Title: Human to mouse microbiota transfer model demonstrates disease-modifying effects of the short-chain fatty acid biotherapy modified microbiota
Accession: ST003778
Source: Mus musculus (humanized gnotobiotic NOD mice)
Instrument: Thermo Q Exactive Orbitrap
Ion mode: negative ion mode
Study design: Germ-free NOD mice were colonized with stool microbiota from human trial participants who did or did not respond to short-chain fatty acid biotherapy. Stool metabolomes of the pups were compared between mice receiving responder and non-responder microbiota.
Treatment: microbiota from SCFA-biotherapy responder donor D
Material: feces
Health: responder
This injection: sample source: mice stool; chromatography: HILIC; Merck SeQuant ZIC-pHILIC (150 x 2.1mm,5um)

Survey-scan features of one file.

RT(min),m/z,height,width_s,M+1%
12.76,304.1228,3.1e5,104,-
12.76,439.1569,2.8e5,6,-
12.78,388.0634,1.3e6,34,-
12.78,299.0887,1.2e6,23,-
12.78,300.0075,3.8e5,20,-
12.78,294.9914,3.3e5,26,-
12.78,321.0661,3.2e5,16,-
12.78,129.0557,2.8e5,17,-
12.79,347.1110,1.1e6,26,17
12.79,318.0821,8.9e5,22,-
12.79,152.0828,7.4e5,25,-
12.79,213.0388,6.3e5,30,-
12.79,286.1885,4.7e5,20,-
12.79,117.0193,3.1e5,54,-
12.81,398.0747,2.0e6,23,55
12.81,283.0928,6.7e5,25,-
12.81,313.0564,6.5e5,21,-
12.81,298.1052,4.8e5,22,-
12.81,281.0880,4.8e5,26,-
12.81,225.0495,4.1e5,16,-
12.81,267.0251,3.8e5,18,-
12.81,124.0072,3.2e5,13,-
12.81,188.9951,3.1e5,16,-
12.81,356.1196,3.0e5,9,-
12.81,340.1024,2.9e5,6,-
12.81,156.0779,2.9e5,13,-
12.81,355.1146,2.8e5,11,-
12.82,122.0247,1.8e6,16,-
12.82,797.1571,8.3e5,20,-
12.82,190.0721,7.6e5,39,-
12.82,218.0547,6.2e5,19,-
12.82,161.0568,3.0e5,16,-
12.82,306.0582,2.8e5,24,-
12.84,224.0676,5.3e5,15,-
12.84,398.1306,4.0e5,14,-
12.84,335.1471,3.7e5,22,-
12.84,368.0982,3.6e5,34,-
12.85,284.0756,1.3e6,46,-
12.85,154.0620,9.4e5,29,-
12.85,234.0355,8.8e5,24,-
12.85,319.1153,6.9e5,22,-
12.85,325.0783,5.3e5,13,-
12.85,355.1499,4.4e5,17,-
12.85,328.1027,3.3e5,26,-
12.87,162.0771,1.5e6,17,-
12.87,193.0715,9.1e5,42,-
12.87,246.0617,7.8e5,17,-
12.87,258.1823,5.8e5,16,-
12.87,218.1034,4.0e5,36,-
12.87,317.0780,4.0e5,13,-
12.88,129.0193,1.4e6,46,-
12.88,281.0661,1.1e6,26,-
12.88,487.3053,1.0e6,168,-
12.88,357.0760,6.9e5,21,-
12.88,205.0354,5.7e5,18,-
12.88,344.0985,3.1e5,38,-
12.90,217.0463,6.0e5,15,-
12.90,489.3026,4.1e5,136,-
12.90,268.0688,3.8e5,6,-
12.90,713.4721,3.7e5,50,-
12.91,148.0768,6.7e5,14,-
12.91,118.0509,5.3e5,19,-
12.91,126.9049,3.5e5,18,-
12.91,186.0884,2.8e5,22,-
12.93,284.0445,1.6e6,18,-
12.93,263.0968,1.1e6,26,23
12.93,183.0278,3.6e5,11,-
12.94,288.1218,1.0e6,37,-
12.94,348.0812,1.0e6,17,-
12.94,307.0966,7.3e5,23,-
12.94,359.0891,6.7e5,17,-
12.94,255.0621,4.1e5,13,-
12.94,330.1308,3.6e5,37,-
12.94,327.1316,3.4e5,25,-
12.94,99.0450,3.4e5,14,-
12.94,193.0506,3.2e5,27,-
12.94,151.0400,2.8e5,31,-
12.96,220.1189,1.7e6,12,-
12.97,158.1185,1.1e6,13,-
12.97,185.0125,9.6e5,13,-
12.97,206.1031,7.0e5,15,-
12.97,197.0680,5.9e5,20,-
12.97,231.0986,5.8e5,23,-
12.97,384.1649,4.6e5,16,-
12.97,326.0844,2.8e5,6,-
12.99,197.0454,2.9e6,21,-
12.99,167.0209,1.8e6,15,-
12.99,327.1028,7.5e5,17,-
12.99,328.1333,4.6e5,15,-
12.99,144.0301,3.7e5,34,-
13.00,362.1831,2.7e6,18,22
13.00,152.9957,2.4e6,16,-
13.00,242.0413,1.4e6,19,-
13.00,245.1141,9.2e5,73,-
13.02,144.1029,7.8e5,12,-
13.02,222.0982,7.1e5,15,-
13.02,187.0224,5.8e5,16,-
13.02,132.0665,4.3e5,16,-
13.03,343.0310,2.0e6,15,18
13.03,282.1090,1.1e6,23,-
13.03,113.0356,1.0e6,29,-
13.03,190.0937,9.1e5,16,-
13.03,198.0497,4.5e5,23,-
13.03,429.1481,3.7e5,25,-
13.03,488.3082,3.4e5,55,-
13.03,401.1666,3.1e5,14,-
13.05,156.9430,8.5e5,142,-
13.05,308.0128,5.9e5,15,-
13.05,220.0614,5.0e5,15,-
13.05,350.1093,2.8e5,34,-
13.06,204.0512,1.3e6,18,-
13.06,365.0129,4.7e5,17,-
13.06,165.0289,3.3e5,16,-
13.06,171.0297,3.3e5,11,-
13.06,492.1818,3.1e5,22,-
13.06,230.1144,3.1e5,18,-
13.08,202.0720,2.5e6,46,-
13.08,242.0668,1.4e6,42,14
13.08,296.0866,7.8e5,21,-
13.08,167.0447,7.1e5,28,-
13.08,212.0757,2.8e5,13,-
13.08,280.0912,2.8e5,17,-
13.09,151.0611,4.4e5,12,-
13.09,215.0230,3.4e5,17,-
13.11,258.1086,1.4e6,15,-
13.11,428.1423,9.4e5,21,-
13.11,213.0073,6.3e5,34,-
13.11,211.0282,6.0e5,15,-
13.11,238.0443,5.7e5,18,-
13.11,300.0720,5.7e5,64,-
13.11,223.0226,3.1e5,23,-
13.13,269.0780,4.5e5,30,-
13.13,340.1139,4.5e5,34,-
13.13,314.1016,3.6e5,19,-
13.13,241.0716,3.5e5,43,-
13.14,182.9966,1.3e6,22,-
13.14,280.1043,5.1e5,37,-
13.14,427.1460,4.5e5,24,-
13.14,87.0083,3.7e5,5,-
13.14,246.0440,3.5e5,27,-
13.14,318.0666,3.3e5,31,-
13.14,186.0770,3.2e5,24,-
13.16,201.0403,1.9e6,20,-
13.16,214.0720,1.4e6,53,-
13.16,295.1038,1.2e6,36,-
13.16,253.0821,4.2e5,20,-
13.16,165.0173,3.4e5,5,-
13.17,164.0389,7.0e5,16,-
13.17,275.1084,6.6e5,21,-
13.17,356.0590,4.3e5,19,-
13.17,355.1628,3.1e5,18,-
13.19,234.0617,7.0e5,27,-
13.19,293.0450,6.6e5,14,-
13.19,256.0593,3.7e5,17,-
13.20,229.0828,1.3e6,81,-
13.20,411.0578,1.2e6,19,16
13.20,285.1091,8.0e5,29,-
13.20,331.1173,4.2e5,26,-
13.20,433.0391,3.2e5,20,-
13.22,319.1339,5.1e5,29,-
13.22,228.0990,5.0e5,15,-
13.22,634.1053,4.0e5,15,-
13.22,255.3783,3.1e5,11,-
13.22,180.9590,2.8e5,23,-
13.22,195.0769,2.7e5,32,-
13.23,279.0726,4.4e5,24,-
13.23,377.1084,3.5e5,10,-
13.23,386.1302,3.3e5,19,-
13.25,244.0460,1.1e6,15,-
13.25,767.1464,7.1e5,20,-
13.25,180.0594,3.9e5,30,-
13.25,311.0990,3.4e5,65,-
13.25,316.5496,2.9e5,8,-
13.26,256.0939,6.9e5,26,-
13.26,173.0930,6.4e5,22,-
13.26,397.1611,3.7e5,21,-
13.28,189.0768,5.5e5,59,-
13.28,415.1723,3.1e5,33,-
13.29,255.0429,4.9e5,20,-
13.29,325.1005,2.8e5,25,-
13.31,303.1199,2.1e6,94,-
13.31,383.0692,1.8e6,20,-
13.31,181.0175,2.9e5,18,-
13.32,174.0771,2.0e6,23,9
13.32,222.0697,4.7e5,31,-
13.32,115.0036,4.7e5,28,-
13.35,221.0125,7.9e5,15,-
13.35,339.0948,7.2e5,36,-
13.35,207.0660,5.1e5,19,-
13.35,87.0088,4.5e5,27,-
13.35,310.1039,3.4e5,16,-
13.37,383.5712,8.0e5,21,-
13.38,247.0823,2.3e6,26,-
13.38,330.0807,1.3e6,22,-
13.40,334.0773,2.4e6,45,-
13.40,366.0458,1.0e6,26,-
13.40,335.1230,5.5e5,18,-
13.40,279.0963,4.7e5,46,-
13.41,207.0298,1.8e6,16,-
13.41,252.0620,1.2e6,32,-
13.41,224.0927,8.7e5,13,-
13.41,125.0243,4.7e5,26,-
13.41,224.0202,4.1e5,26,-
13.43,207.0508,6.7e5,52,-
13.43,405.0481,5.2e5,19,-
13.44,368.0421,7.3e5,37,24
13.44,208.0249,3.3e5,16,-
13.44,325.0563,2.8e5,10,-
13.46,278.0884,8.3e5,34,-
13.46,268.0833,8.3e5,25,-
13.46,260.0539,3.6e5,12,-
13.46,227.0772,2.8e5,14,-
13.47,194.0822,8.3e5,16,-
13.47,326.0869,3.7e5,20,-
13.47,321.1684,3.6e5,21,-
13.47,325.1156,2.9e5,72,-
13.47,287.0892,2.8e5,41,-
13.49,364.0491,1.8e6,24,14
13.50,418.1468,1.2e6,31,-
13.52,220.0825,9.7e5,30,-
13.52,324.1177,4.2e5,18,-
13.52,351.0387,4.1e5,17,-
13.52,234.0441,3.5e5,38,-
13.52,289.0707,3.3e5,24,-
13.54,226.0833,1.1e6,16,-
13.54,187.0611,1.0e6,42,-
13.54,94.0295,7.2e5,27,-
13.54,264.0542,4.4e5,83,-
13.54,159.0662,4.2e5,43,-
13.54,190.0179,4.0e5,24,-
13.54,367.0476,2.7e5,23,-
13.55,271.1299,1.3e6,16,-
13.55,359.1579,8.8e5,18,-
13.55,306.1062,7.4e5,14,-
13.55,236.0566,5.3e5,31,-
13.55,345.1418,3.4e5,21,-
13.55,163.0248,2.9e5,24,-
13.57,355.1493,7.2e5,18,36
13.57,242.0340,3.3e5,12,-
13.57,344.0979,2.8e5,59,-
13.58,275.1249,2.1e6,29,13
13.58,251.0767,1.7e6,34,-
13.58,226.0720,1.4e6,38,-
13.58,273.1458,7.3e5,16,-
13.58,413.1304,5.0e5,44,-
13.58,317.0995,3.5e5,30,-
13.58,237.1243,3.3e5,17,-
13.60,195.0080,6.3e5,14,-
13.60,241.1306,5.2e5,20,-
13.60,405.1510,4.5e5,22,-
13.60,377.1189,3.6e5,15,-
13.60,185.0125,3.5e5,14,-
13.60,390.1518,3.0e5,15,-
13.61,362.1328,6.2e5,16,27
13.61,274.0564,4.6e5,18,-
13.61,264.1088,3.7e5,24,-
13.61,153.0556,3.1e5,27,-
13.63,205.0352,2.2e6,26,-
13.63,217.0176,3.1e5,20,-
13.64,212.0564,1.9e6,38,-
13.64,363.1666,8.0e5,16,21
13.64,209.0454,7.5e5,25,-
13.64,87.0086,2.8e5,17,-
13.66,102.0560,1.3e6,16,-
13.66,219.0873,4.8e5,43,-
13.66,245.0928,4.3e5,16,-
13.66,507.2454,2.9e5,24,-
13.67,271.0818,5.7e5,53,-
13.67,107.0488,4.5e5,17,-
13.67,294.0086,4.1e5,18,-
13.69,250.0452,7.0e5,20,-
13.69,323.0815,2.8e5,10,-
13.70,228.0366,1.5e6,21,-
13.70,358.0555,7.8e5,23,-
13.70,662.1017,5.1e5,16,-
13.70,222.0196,4.6e5,19,-
13.70,266.0689,3.6e5,26,-
13.70,375.1403,3.5e5,26,-
13.72,174.0407,1.4e6,19,-
13.72,232.0824,1.0e6,102,-
13.72,238.0832,8.5e5,29,-
13.72,148.0615,6.0e5,19,-
13.72,160.0615,5.9e5,39,-
13.72,123.0693,3.5e5,17,-
13.72,297.0825,3.0e5,26,-
13.72,360.0508,2.8e5,22,-
13.73,355.1137,9.8e5,15,-
13.73,409.1348,5.2e5,24,-
13.73,130.0508,3.3e5,24,-
13.73,165.0551,3.2e5,23,-
13.75,286.1054,1.1e6,24,-
13.75,152.9863,3.1e5,11,-
13.76,163.0400,9.1e5,19,25
13.76,333.1312,6.5e5,14,-
13.76,456.1727,3.8e5,20,-
13.78,272.0891,2.0e6,29,-
13.78,154.0182,7.1e5,23,-
13.78,285.0602,4.7e5,34,-
13.78,197.0126,4.6e5,18,-
13.81,303.0540,4.2e5,23,-
13.81,211.0012,3.4e5,18,-
13.82,196.0250,1.1e6,20,-
13.82,343.0607,7.2e5,23,31
13.82,203.1037,3.9e5,18,-
13.82,191.0668,3.3e5,19,-
13.82,381.1044,2.8e5,26,-
13.82,146.0822,2.8e5,22,-
13.84,239.1149,1.6e6,16,12
13.84,296.0769,1.3e6,25,-
13.84,182.0570,6.3e5,28,-
13.84,192.0230,4.6e5,23,-
13.84,250.0824,3.1e5,26,-
13.85,152.0353,6.3e5,22,-
13.85,206.9968,2.9e5,36,-
13.87,275.0888,7.7e5,47,-
13.87,310.0937,3.8e5,26,-
13.87,459.1732,3.7e5,26,-
13.87,360.1233,3.1e5,16,-
13.88,190.0719,4.4e5,16,-
13.90,230.0128,7.5e5,20,22
13.93,327.1152,5.9e5,18,-
13.93,152.0641,5.3e5,15,-
13.93,259.0652,5.1e5,25,-
13.93,357.1419,3.3e5,24,-
13.95,270.1096,2.0e6,16,-
13.95,415.1804,5.8e5,28,-
13.95,431.1672,3.4e5,26,-
13.96,196.0616,9.2e5,28,-
13.96,242.1146,8.9e5,19,-
13.96,371.1577,5.2e5,22,-
13.96,335.0931,3.6e5,29,37
13.98,181.0717,1.7e6,27,8
13.98,274.0808,3.3e5,13,-
13.98,204.0304,3.2e5,19,-
13.99,224.0676,1.6e6,17,10
13.99,210.0774,4.2e5,28,-
14.04,223.0250,3.4e5,18,-
14.04,294.0639,3.0e5,35,-
14.05,176.0564,7.5e5,44,-
14.05,341.1346,5.3e5,26,-
14.05,126.5299,4.3e5,20,-
14.05,388.1848,3.8e5,18,-
14.07,171.0063,7.0e5,14,-
14.08,318.0962,1.8e6,13,-
14.08,333.0282,8.3e5,20,-
14.08,250.0934,7.7e5,43,-
14.10,237.0615,8.1e5,57,-
14.10,391.1357,5.0e5,25,-
14.10,190.0510,4.9e5,23,-
14.10,185.0566,4.6e5,17,-
14.10,217.0348,3.3e5,26,-
14.10,87.0086,3.2e5,13,-
14.11,472.1580,3.9e5,17,-
14.11,202.0355,3.6e5,35,-
14.13,145.0505,3.8e5,67,-
14.13,161.9992,3.0e5,22,-
14.14,261.1091,6.8e5,47,-
14.14,233.0667,6.6e5,53,-
14.14,243.0177,4.2e5,42,-
14.16,203.0561,7.1e5,38,-
14.17,231.0983,1.0e6,19,-
14.17,295.1298,7.3e5,15,-
14.17,222.0983,7.2e5,28,-
14.17,335.1461,6.3e5,18,-
14.17,313.0564,3.2e5,26,-
14.17,379.1059,3.1e5,35,-
14.17,158.0457,2.8e5,45,-
14.19,174.0771,5.4e5,37,-
14.19,189.0767,4.7e5,15,-
14.20,294.0834,1.5e6,35,14
14.20,248.0774,1.4e6,63,-
14.20,288.1206,1.3e6,16,19
14.20,311.1226,6.3e5,15,-
14.20,157.0142,4.9e5,42,-
14.20,424.1835,4.4e5,17,-
14.20,251.1400,4.0e5,15,-
14.22,285.0736,2.8e5,37,-
14.23,283.1049,2.9e5,17,-
14.25,329.0302,1.5e6,15,-
14.25,281.1256,1.4e6,16,-
14.25,207.9920,1.3e6,16,-
14.25,319.1148,1.2e6,24,-
14.25,314.0862,5.3e5,31,-
14.27,219.0511,1.3e6,26,-
14.27,364.1253,1.0e6,17,-
14.27,209.0664,5.6e5,52,-
14.27,204.9751,3.1e5,16,-
14.27,416.1683,3.0e5,27,-
14.28,316.1155,1.1e6,45,-
14.28,290.1439,1.1e6,17,-
14.28,392.1938,9.9e5,17,22
14.28,320.0444,9.7e5,27,19
14.28,377.1680,8.9e5,18,-
14.28,139.0036,7.7e5,19,-
14.28,235.0460,6.5e5,33,-
14.28,98.9667,6.3e5,17,-
14.28,531.1554,3.2e5,19,-
14.28,245.0429,3.1e5,19,-
14.30,269.1141,1.4e6,21,-
14.30,182.9933,1.2e6,18,-
